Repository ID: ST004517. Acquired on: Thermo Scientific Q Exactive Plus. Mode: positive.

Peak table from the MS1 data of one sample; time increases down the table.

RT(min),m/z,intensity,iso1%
9.69,695.3473,8.2e5,35
9.69,467.9429,7.1e5,68
9.69,475.2797,7.0e5,74
9.69,462.2673,6.9e5,68
9.71,569.3499,2.3e6,55
9.71,682.3268,1.2e6,31
9.71,560.8367,1.1e6,52
9.71,552.3233,4.8e5,61
9.72,753.4701,2.7e6,80
9.72,744.9568,8.5e5,65
9.72,554.3267,8.0e5,57
9.72,517.6682,6.9e5,85
9.72,736.4436,5.1e5,57
9.74,723.4224,6.6e5,74
9.75,291.1700,3.7e6,19
9.75,492.6339,3.7e6,72
9.75,486.9583,3.6e6,71
9.75,481.2833,2.3e6,74
9.75,738.4467,1.7e6,67
9.75,482.6181,8.9e5,68
9.75,343.1911,8.7e5,37
9.75,166.0860,7.4e5,-
9.75,729.9335,5.3e5,67
9.75,334.6777,5.2e5,28
9.76,488.2936,2.3e6,74
9.76,471.2675,5.4e5,78
9.78,495.6300,9.8e5,-
9.78,476.9426,8.4e5,60
9.78,489.9549,6.8e5,72
9.80,591.3626,2.3e6,62
9.80,775.4829,2.2e6,70
9.80,582.8495,9.8e5,56
9.80,766.9697,5.5e5,60
9.80,574.3363,5.0e5,48
9.80,524.6515,4.9e5,87
9.82,507.3091,3.7e6,69
9.82,760.4596,1.1e6,78
9.82,576.3394,9.0e5,46
9.82,745.4354,5.0e5,80
9.83,501.6335,3.8e6,72
9.83,495.9580,2.8e6,77
9.83,466.3154,2.5e6,28
9.83,502.9688,2.3e6,68
9.83,739.3731,7.4e5,38
9.83,492.9531,5.2e5,72
9.84,726.3528,9.4e5,45
9.84,491.6177,8.8e5,70
9.84,497.2933,8.7e5,82
9.84,504.6304,8.4e5,59
9.84,510.3055,8.3e5,-
9.84,485.9425,6.3e5,75
9.87,414.2995,2.3e6,27
9.87,797.4960,1.8e6,80
9.87,811.4456,7.7e5,46
9.88,613.3757,1.9e6,60
9.88,604.8625,7.0e5,57
9.88,356.6907,6.4e5,36
9.88,348.1775,4.7e5,36
9.90,521.9844,3.3e6,74
9.90,516.3090,3.3e6,78
9.90,510.6338,2.2e6,79
9.90,365.2040,1.4e6,37
9.90,782.4725,9.8e5,74
9.90,409.2300,5.1e5,46
9.91,517.6441,2.5e6,70
9.91,511.9687,9.4e5,69
9.91,524.9807,8.9e5,-
9.91,598.3525,6.4e5,70
9.91,519.3057,6.0e5,94
9.92,506.2930,8.8e5,76
9.92,500.6180,6.9e5,73
9.92,507.6285,5.3e5,76
9.94,800.4257,4.3e6,41
9.94,819.5093,1.2e6,83
9.94,783.3994,5.5e5,37
9.94,392.2035,5.0e5,40
9.95,243.1105,7.4e5,-
9.95,293.1955,6.2e5,19
9.96,530.9843,3.1e6,82
9.96,536.6598,3.0e6,86
9.96,525.3093,2.3e6,82
9.96,770.3789,8.5e5,34
9.96,804.4857,7.7e5,77
9.98,635.3889,1.5e6,61
9.98,520.9681,7.6e5,97
9.98,539.6563,6.6e5,-
9.98,626.8757,5.8e5,80
9.98,533.9810,5.1e5,82
9.99,532.3195,2.4e6,78
9.99,526.6441,9.4e5,82
9.99,841.5223,8.9e5,88
9.99,515.2937,7.9e5,61
10.00,522.3037,6.8e5,70
10.00,620.3656,5.9e5,79
10.00,330.1542,5.1e5,-
10.00,417.0087,4.9e5,-
10.02,244.1183,2.8e6,26
10.02,387.2170,1.9e6,40
10.02,235.6050,1.3e6,-
10.02,378.7038,1.0e6,39
10.02,429.6043,6.4e5,-
10.02,487.2288,5.4e5,-
10.02,370.1906,5.2e5,38
10.03,551.3352,3.5e6,77
10.03,545.6596,3.4e6,86
10.03,539.9846,2.1e6,95
10.03,826.4989,6.2e5,78
10.04,431.2432,3.5e6,45
10.04,844.4522,2.8e6,43
10.04,546.9948,2.6e6,69
10.04,422.7299,1.7e6,44
10.04,414.2167,1.0e6,43
10.04,541.3191,9.8e5,79
10.04,535.6436,9.4e5,72
10.04,554.3318,6.8e5,-
10.04,529.9692,6.6e5,74
10.04,536.9791,6.2e5,73
10.04,548.6566,5.2e5,86
10.06,564.6754,4.1e6,83
10.06,657.4021,1.3e6,60
10.06,444.2797,9.6e5,61
10.06,424.0094,6.9e5,-
10.06,428.0153,6.3e5,65
10.06,863.5356,6.2e5,100
10.06,423.7584,5.9e5,49
10.06,428.2665,5.6e5,-
10.06,648.8889,5.6e5,70
10.07,301.2159,5.4e5,-
10.07,644.3629,4.9e5,-
10.08,566.0109,2.9e6,86
10.08,814.4052,7.8e5,46
10.08,642.3785,6.2e5,53
10.10,560.3354,3.1e6,76
10.10,561.6702,2.1e6,86
10.10,554.6602,2.1e6,81
10.10,569.0072,6.8e5,-
10.10,848.5123,5.0e5,90
10.11,550.3186,8.9e5,80
10.11,555.9944,8.5e5,75
10.11,447.5348,8.2e5,41
10.12,579.3505,3.2e6,90
10.12,384.2950,3.0e6,20
10.12,612.3726,2.4e6,44
10.12,432.3101,2.1e6,29
10.12,367.2686,2.0e6,20
10.12,450.3207,1.9e6,30
10.12,451.7914,1.2e6,42
10.12,439.2725,1.1e6,-
10.12,434.7650,1.1e6,50
10.12,439.0215,1.0e6,50
10.12,435.0158,1.0e6,18
10.12,443.2782,9.7e5,56
10.12,452.0422,9.6e5,-
10.12,443.5290,7.4e5,36
10.12,373.2731,7.3e5,-
10.12,885.5483,6.9e5,85
10.12,544.6443,6.7e5,64
10.12,447.7856,6.1e5,-
10.14,409.2300,2.9e6,42
10.14,458.9548,1.6e6,69
10.14,414.2995,1.3e6,31
10.14,400.7168,1.1e6,46
10.14,679.4148,8.5e5,74
10.14,392.2035,6.8e5,40
10.14,551.6542,6.0e5,75
10.14,448.3050,4.7e5,-
10.15,444.7429,3.0e6,40
10.15,575.0105,2.8e6,81
10.15,580.6860,2.6e6,85
10.15,569.3351,2.1e6,66
10.15,888.4780,1.5e6,43
10.15,436.2296,1.4e6,54
10.16,576.3452,2.1e6,81
10.16,394.2067,7.7e5,37
10.16,398.2743,7.4e5,20
10.16,583.6823,5.3e5,-
10.16,664.3914,5.2e5,54
10.18,605.3768,4.1e6,82
10.18,599.7013,3.8e6,84
10.18,462.7978,3.5e6,50
10.18,463.0485,3.3e6,-
10.18,594.0258,2.8e6,92
10.18,458.5411,1.7e6,37
10.18,445.7713,1.7e6,38
10.18,450.0280,1.7e6,52
10.18,454.2846,1.5e6,47
10.18,450.2790,1.5e6,18
10.18,454.5355,1.5e6,33
10.18,446.0222,1.3e6,20
10.18,458.7920,1.2e6,-
10.18,256.1452,8.6e5,-
10.18,564.9940,7.8e5,75
10.18,570.6695,7.2e5,96
10.18,463.5501,7.1e5,-
10.18,907.5613,6.4e5,84
10.18,559.3200,5.0e5,89
10.19,858.4311,5.8e5,43
10.20,595.3614,2.1e6,91
10.20,473.6303,1.6e6,66
10.20,701.4280,6.4e5,70
